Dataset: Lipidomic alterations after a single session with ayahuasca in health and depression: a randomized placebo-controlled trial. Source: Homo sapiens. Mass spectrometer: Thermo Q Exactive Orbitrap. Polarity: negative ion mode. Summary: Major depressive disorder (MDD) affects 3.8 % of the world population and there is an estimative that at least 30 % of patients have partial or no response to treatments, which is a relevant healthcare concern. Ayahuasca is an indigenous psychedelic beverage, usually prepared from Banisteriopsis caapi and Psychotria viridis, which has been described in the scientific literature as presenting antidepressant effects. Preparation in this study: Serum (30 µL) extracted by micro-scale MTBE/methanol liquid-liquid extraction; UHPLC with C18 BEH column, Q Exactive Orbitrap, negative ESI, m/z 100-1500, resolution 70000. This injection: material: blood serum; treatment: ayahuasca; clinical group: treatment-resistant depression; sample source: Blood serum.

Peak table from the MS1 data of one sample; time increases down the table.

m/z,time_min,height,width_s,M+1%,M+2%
301.011,9.71,1.2e5,25,-,-
484.265,9.71,1.1e5,9,-,-
445.244,9.71,1.1e5,6,-,-
474.853,9.71,1.1e5,6,-,-
162.020,9.72,1.6e5,19,-,-
112.002,9.72,1.4e5,22,-,-
405.213,9.72,1.2e5,13,-,-
141.024,9.72,1.1e5,9,-,-
315.928,9.72,9.8e4,6,-,-
301.202,9.72,9.4e4,12,-,-
465.036,9.72,9.2e4,6,-,-
180.067,9.73,1.5e5,19,-,-
221.999,9.73,1.4e5,5,-,-
433.317,9.73,1.4e5,4,-,-
194.989,9.73,1.3e5,5,-,-
227.129,9.73,1.3e5,22,-,-
331.176,9.73,1.3e5,4,-,-
141.092,9.73,1.1e5,7,-,-
229.045,9.75,1.4e5,7,-,-
270.252,9.75,1.2e5,14,-,-
278.001,9.75,1.2e5,15,-,-
224.993,9.76,1.9e5,63,-,-
356.965,9.76,1.7e5,11,-,-
351.221,9.76,1.2e5,11,-,-
361.223,9.76,1.1e5,12,-,-
742.337,9.76,1.1e5,7,-,-
431.228,9.78,2.0e5,57,-,-
125.097,9.78,1.8e5,20,-,-
389.182,9.78,1.6e5,12,-,-
733.551,9.78,1.5e5,6,-,-
197.963,9.78,1.3e5,22,-,-
159.103,9.78,1.1e5,6,-,-
257.052,9.78,9.3e4,6,-,-
355.176,9.78,7.8e4,7,-,-
353.342,9.79,3.1e5,29,-,-
241.145,9.79,1.5e5,20,-,-
255.124,9.79,1.5e5,19,-,-
475.255,9.79,1.5e5,4,-,-
127.040,9.79,1.4e5,5,-,-
213.015,9.79,1.3e5,15,-,-
301.078,9.79,1.3e5,9,-,-
173.082,9.79,1.1e5,3,-,-
392.906,9.79,1.1e5,9,-,-
346.879,9.79,1.0e5,12,-,-
275.150,9.79,9.8e4,6,-,-
510.918,9.79,9.8e4,7,-,-
441.018,9.81,2.1e5,24,-,-
216.916,9.81,1.7e5,6,-,-
344.999,9.81,1.5e5,11,-,-
448.997,9.81,1.3e5,17,-,-
285.271,9.81,1.3e5,8,-,-
287.912,9.81,1.2e5,10,-,-
194.928,9.82,1.1e5,3,-,-
157.050,9.83,1.6e5,37,-,-
178.095,9.83,1.1e5,15,-,-
407.265,9.84,1.3e5,9,-,-
245.103,9.84,1.1e5,7,-,-
216.919,9.85,2.0e5,39,-,-
211.134,9.85,1.8e5,32,-,-
361.012,9.85,1.4e5,27,-,-
389.218,9.85,1.0e5,5,-,-
461.240,9.87,2.0e5,16,-,-
378.059,9.87,1.6e5,16,-,-
669.258,9.87,1.1e5,8,-,-
231.087,9.87,1.1e5,6,-,-
312.899,9.87,1.1e5,6,-,-
215.010,9.88,2.1e5,40,-,-
358.946,9.88,1.3e5,5,-,-
303.145,9.88,1.2e5,7,-,-
327.145,9.88,1.1e5,7,-,-
301.129,9.89,1.4e5,32,-,-
711.304,9.89,1.3e5,11,-,-
225.113,9.89,1.1e5,10,-,-
537.304,9.90,2.3e5,6,-,-
298.247,9.90,1.3e5,28,-,-
361.187,9.90,1.1e5,4,-,-
659.549,9.90,9.7e4,4,-,-
346.879,9.91,1.3e5,7,-,-
371.171,9.91,1.2e5,7,-,-
393.171,9.91,9.8e4,4,-,-
123.902,9.93,1.8e5,61,-,-
448.997,9.93,1.4e5,6,-,-
453.395,9.94,1.7e5,18,-,-
336.952,9.94,1.5e5,13,-,-
267.233,9.94,1.4e5,15,-,-
693.247,9.94,1.2e5,20,-,-
465.335,9.95,2.5e5,8,-,-
415.234,9.95,2.2e5,32,-,-
698.329,9.95,2.1e5,15,-,-
637.306,9.95,1.8e5,27,-,-
141.092,9.95,1.3e5,11,-,-
299.187,9.95,1.1e5,7,-,-
215.129,9.96,1.6e5,34,-,-
216.916,9.96,1.6e5,4,-,-
209.969,9.98,2.3e5,63,-,-
490.873,9.98,1.5e5,4,-,-
169.017,9.98,1.4e5,11,-,-
377.004,9.98,1.4e5,4,-,-
653.583,9.99,2.4e5,15,-,-
248.080,9.99,2.0e5,6,-,-
475.254,9.99,1.6e5,5,-,-
278.001,9.99,1.5e5,11,-,-
229.144,9.99,1.2e5,9,-,-
137.027,10.00,4.0e5,14,-,-
330.947,10.00,1.4e5,14,-,-
415.198,10.00,1.3e5,9,-,-
313.239,10.00,1.3e5,10,-,-
642.263,10.00,1.3e5,5,-,-
467.286,10.01,2.7e5,23,-,-
407.187,10.01,1.8e5,6,-,-
403.233,10.01,1.4e5,5,-,-
459.260,10.01,1.4e5,9,-,-
461.240,10.01,1.0e5,4,-,-
209.067,10.02,1.1e5,7,-,-
113.061,10.03,2.0e5,7,-,-
125.097,10.03,1.2e5,4,-,-
127.040,10.03,1.2e5,6,-,-
621.582,10.05,2.4e5,27,-,-
364.889,10.05,2.4e5,35,-,-
583.381,10.05,2.4e5,10,-,-
199.134,10.05,1.5e5,14,-,-
173.082,10.05,1.5e5,12,-,-
503.286,10.05,1.5e5,6,-,-
300.263,10.06,2.2e5,29,-,-
241.181,10.06,1.7e5,6,-,-
331.176,10.06,1.7e5,15,-,-
211.134,10.06,1.4e5,11,-,-
159.976,10.06,1.1e5,5,-,-
146.025,10.07,2.1e5,45,-,-
347.171,10.07,1.2e5,13,-,-
550.529,10.08,2.6e5,18,-,-
216.917,10.08,1.7e5,7,-,-
314.916,10.08,1.6e5,8,-,-
644.357,10.08,1.6e5,14,-,-
363.042,10.08,1.5e5,6,-,-
285.271,10.08,1.4e5,12,-,-
597.217,10.08,1.2e5,6,-,-
257.052,10.09,1.4e5,3,-,-
328.959,10.11,2.0e5,32,-,-
641.262,10.11,1.8e5,4,-,-
487.290,10.11,1.5e5,10,-,-
465.335,10.12,2.1e5,5,-,-
619.567,10.12,1.7e5,21,-,-
180.067,10.13,2.0e5,16,-,-
389.290,10.13,1.5e5,4,-,-
411.348,10.13,1.3e5,14,-,-
194.989,10.13,1.3e5,10,-,-
141.012,10.14,2.9e5,28,-,-
257.103,10.14,2.0e5,45,-,-
333.155,10.14,1.5e5,12,-,-
112.002,10.14,1.2e5,9,-,-
561.326,10.16,3.4e5,29,-,-
241.145,10.16,2.4e5,12,-,-
341.196,10.16,2.4e5,15,-,-
744.295,10.16,2.3e5,7,-,-
690.561,10.16,2.0e5,5,-,-
345.155,10.16,2.0e5,20,-,-
416.975,10.16,1.9e5,9,-,-
662.528,10.16,1.9e5,8,-,-
665.583,10.16,1.8e5,8,-,-
285.207,10.16,1.7e5,4,-,-
407.282,10.16,1.6e5,7,-,-
287.912,10.16,1.6e5,4,-,-
217.108,10.16,1.5e5,10,-,-
538.392,10.16,1.3e5,5,-,-
473.280,10.17,2.0e5,10,-,-
354.014,10.17,1.6e5,22,-,-
766.342,10.17,1.6e5,6,-,-
139.076,10.17,1.3e5,6,-,-
309.032,10.17,1.2e5,5,-,-
437.276,10.18,2.5e5,27,-,-
357.192,10.18,2.0e5,19,-,-
301.078,10.18,1.7e5,12,-,-
371.208,10.18,1.3e5,5,-,-
389.077,10.19,3.7e5,62,-,-
665.609,10.19,2.1e5,9,-,-
276.931,10.19,1.8e5,57,-,-
317.197,10.19,1.5e5,11,-,-
201.077,10.20,2.1e5,27,-,-
389.182,10.20,2.0e5,16,-,-
597.217,10.20,1.6e5,6,-,-
280.974,10.20,1.4e5,3,-,-
922.579,10.20,1.3e5,4,-,-
327.254,10.21,2.0e5,5,-,-
378.059,10.21,1.9e5,9,-,-
828.282,10.22,2.0e5,11,-,-
677.290,10.22,1.9e5,3,-,-
445.244,10.22,1.7e5,28,-,-
172.954,10.22,1.4e5,8,-,-
227.092,10.22,1.4e5,6,-,-
125.097,10.22,1.3e5,7,-,-
217.016,10.24,3.1e5,4,-,-
417.250,10.24,2.0e5,5,-,-
362.982,10.24,1.5e5,5,-,-
409.405,10.25,3.5e5,27,-,-
368.362,10.25,2.3e5,10,-,-
101.061,10.25,1.9e5,24,-,-
361.187,10.25,1.5e5,9,-,-
215.129,10.25,1.5e5,9,-,-
380.033,10.26,3.9e5,91,-,-
264.161,10.26,2.8e5,24,-,-
259.119,10.26,2.6e5,18,-,-
338.914,10.26,2.4e5,13,-,-
283.192,10.26,2.2e5,26,-,-
534.821,10.26,2.1e5,5,-,-
329.161,10.26,2.0e5,22,-,-
371.869,10.26,1.9e5,6,-,-
469.311,10.26,1.5e5,23,-,-
213.026,10.28,4.1e5,57,-,-
141.011,10.28,3.8e5,11,-,-
202.029,10.28,3.4e5,6,-,-
172.143,10.28,2.1e5,6,-,-
141.061,10.28,2.0e5,40,-,-
345.228,10.28,1.8e5,6,-,-
750.304,10.28,1.7e5,12,-,-
301.078,10.28,1.5e5,4,-,-
141.022,10.30,3.7e5,18,-,-
402.000,10.30,1.9e5,7,-,-
252.979,10.30,1.9e5,26,-,-
429.213,10.30,1.9e5,7,-,-
140.972,10.30,1.7e5,29,-,-
332.884,10.31,2.0e5,8,-,-
173.045,10.31,2.0e5,7,-,-
537.381,10.32,3.8e5,16,-,-
328.959,10.32,2.7e5,13,-,-
306.027,10.32,2.6e5,16,-,-
644.357,10.32,2.2e5,9,-,-
465.577,10.32,1.8e5,9,-,-
270.252,10.32,1.5e5,9,-,-
391.306,10.33,2.7e5,13,-,-
113.061,10.33,1.7e5,16,-,-
331.176,10.33,1.6e5,4,-,-
389.182,10.34,2.6e5,6,-,-
592.921,10.34,2.6e5,20,-,-
449.098,10.34,2.4e5,23,-,-
271.119,10.34,2.4e5,28,-,-
762.599,10.34,2.2e5,13,-,-
245.103,10.34,2.1e5,15,-,-
327.254,10.34,2.1e5,6,-,-
185.118,10.36,2.2e5,7,-,-
259.155,10.36,2.2e5,16,-,-
200.945,10.37,2.8e5,29,-,-
330.947,10.37,2.7e5,7,-,-
287.045,10.37,2.2e5,26,-,-
973.784,10.38,3.8e5,6,-,-
465.335,10.38,3.0e5,9,-,-
430.836,10.38,2.9e5,9,-,-
667.317,10.38,2.7e5,6,-,-
314.873,10.38,2.6e5,12,-,-
350.948,10.38,2.2e5,12,-,-
487.290,10.38,2.2e5,7,-,-
396.876,10.39,3.6e5,41,-,-
156.998,10.39,2.8e5,17,-,-
369.301,10.39,2.2e5,7,-,-
428.915,10.40,4.2e5,52,-,-
312.899,10.40,4.0e5,28,-,-
819.313,10.40,3.8e5,11,-,-
375.294,10.40,3.4e5,21,-,-
366.271,10.40,3.1e5,9,-,-
602.310,10.40,3.1e5,14,-,-
228.205,10.40,2.7e5,32,-,-
435.861,10.40,2.6e5,11,-,-
299.150,10.40,2.5e5,27,-,-
275.971,10.40,2.3e5,6,-,-
537.017,10.40,2.2e5,13,-,-
413.220,10.40,2.2e5,11,-,-
534.821,10.41,3.4e5,12,-,-
507.478,10.41,3.4e5,4,-,-
314.916,10.41,3.3e5,33,-,-
156.944,10.41,3.3e5,38,-,-
300.912,10.41,3.1e5,19,-,-
319.034,10.41,3.0e5,29,-,-
298.157,10.41,2.9e5,19,-,-
437.026,10.41,2.8e5,4,-,-
401.218,10.41,2.8e5,16,-,-
490.251,10.41,2.8e5,6,-,-
567.378,10.41,2.6e5,6,-,-
323.221,10.41,2.4e5,9,-,-
417.322,10.41,2.2e5,4,-,-
389.290,10.41,2.0e5,10,-,-
202.997,10.41,1.8e5,4,-,-
375.894,10.43,3.5e5,29,-,-
471.282,10.43,3.4e5,5,-,-
690.561,10.43,3.1e5,15,-,-
268.901,10.43,2.7e5,36,-,-
254.907,10.43,2.5e5,18,-,-
334.938,10.44,3.1e5,6,-,-
243.124,10.44,2.9e5,19,-,-
767.286,10.44,2.9e5,16,-,-
387.203,10.44,2.5e5,34,-,-
382.915,10.44,2.4e5,8,-,-
695.630,10.45,3.7e5,5,-,-
562.289,10.45,2.7e5,13,-,-
376.891,10.45,2.5e5,20,-,-
440.950,10.45,2.2e5,6,-,-
769.317,10.46,3.9e5,22,-,-
304.964,10.46,3.7e5,26,-,-
689.309,10.46,3.4e5,15,-,-
597.218,10.46,3.1e5,21,-,-
311.296,10.46,2.6e5,5,-,-
393.268,10.46,2.5e5,24,-,-
609.386,10.46,1.9e5,10,-,-
338.914,10.47,4.1e5,12,-,-
572.877,10.47,3.8e5,40,-,-
445.258,10.47,3.5e5,15,-,-
209.934,10.47,3.4e5,27,-,-
925.631,10.47,3.0e5,18,-,-
664.633,10.47,2.9e5,6,-,-
203.983,10.47,2.8e5,28,-,-
561.452,10.47,2.5e5,4,-,-
215.010,10.47,1.7e5,5,-,-
926.632,10.49,3.1e5,9,-,-
353.929,10.49,3.0e5,20,-,-
780.591,10.49,2.7e5,5,-,-
825.309,10.49,2.3e5,6,-,-
621.207,10.50,3.8e5,21,-,-
383.984,10.50,3.6e5,14,-,-
604.253,10.50,3.3e5,4,-,-
538.306,10.50,3.2e5,5,-,-
770.315,10.50,3.0e5,4,-,-
641.261,10.50,2.8e5,4,-,-
661.526,10.51,3.8e5,43,-,-
769.367,10.51,2.8e5,33,-,-
301.011,10.51,2.7e5,23,-,-
828.282,10.51,2.6e5,11,-,-
302.999,10.52,3.8e5,57,-,-
314.981,10.52,3.7e5,13,-,-
507.478,10.52,3.6e5,37,-,-
459.327,10.52,3.5e5,14,-,-
595.277,10.52,3.1e5,7,-,-
387.203,10.52,2.6e5,3,-,-
839.326,10.52,2.5e5,6,-,-
124.847,10.52,2.0e5,13,-,-
445.243,10.52,1.9e5,5,-,-
561.327,10.52,1.9e5,5,-,-
557.300,10.53,2.7e5,21,-,-
141.061,10.53,2.4e5,38,-,-
338.240,10.53,2.3e5,7,-,-
550.840,10.54,3.8e5,25,-,-
372.886,10.54,3.7e5,32,-,-
401.218,10.54,3.6e5,6,-,-
512.856,10.54,3.5e5,25,-,-
209.004,10.54,3.4e5,35,-,-
403.197,10.54,3.2e5,16,-,-
330.947,10.54,2.7e5,8,-,-
301.166,10.54,2.4e5,11,-,-
255.949,10.56,4.2e5,47,-,-
621.474,10.56,3.6e5,11,-,-
733.566,10.56,3.6e5,30,-,-
457.999,10.56,3.2e5,22,-,-
440.949,10.56,3.2e5,8,-,-
332.884,10.56,3.0e5,13,-,-
717.338,10.56,2.6e5,5,-,-
522.240,10.56,2.4e5,11,-,-
203.030,10.56,2.4e5,30,-,-
429.213,10.56,2.2e5,10,-,-
693.339,10.57,3.9e5,23,-,-
707.655,10.57,3.9e5,8,-,-
618.324,10.57,3.7e5,23,-,-
563.284,10.57,3.4e5,13,-,-
216.004,10.57,3.2e5,50,-,-
751.305,10.57,2.8e5,5,-,-
371.208,10.57,2.7e5,7,-,-
556.857,10.58,3.7e5,38,-,-
350.850,10.58,3.4e5,35,-,-
331.140,10.58,3.0e5,26,-,-
252.979,10.58,2.6e5,11,-,-
209.969,10.58,2.5e5,10,-,-
373.011,10.58,2.4e5,13,-,-
323.221,10.58,2.4e5,9,-,-
442.980,10.59,3.6e5,28,-,-
350.948,10.59,3.0e5,5,-,-
204.000,10.59,2.2e5,11,-,-
950.611,10.60,3.0e5,19,-,-
413.220,10.60,2.8e5,12,-,-
469.312,10.60,2.6e5,19,-,-
140.972,10.60,2.6e5,43,-,-
416.942,10.60,2.5e5,13,-,-
497.316,10.60,2.4e5,6,-,-
686.569,10.63,3.2e5,30,-,-
476.908,10.63,3.0e5,8,-,-
500.916,10.63,2.9e5,8,-,-
301.129,10.63,2.9e5,9,-,-
376.891,10.63,2.8e5,6,-,-
545.458,10.64,3.9e5,5,-,-
203.983,10.64,3.3e5,26,-,-
328.959,10.64,3.2e5,15,-,-
418.955,10.64,2.6e5,38,-,-
397.931,10.64,2.5e5,26,-,-
743.336,10.65,4.0e5,30,-,-
487.290,10.65,3.2e5,16,-,-
183.033,10.65,3.1e5,48,-,-
459.260,10.65,2.6e5,7,-,-
334.938,10.65,2.6e5,6,-,-
201.077,10.65,2.5e5,16,-,-
332.884,10.65,2.4e5,6,-,-
608.454,10.66,3.7e5,4,-,-
612.367,10.66,2.8e5,10,-,-
150.002,10.66,2.8e5,6,-,-
126.987,10.66,2.7e5,5,-,-
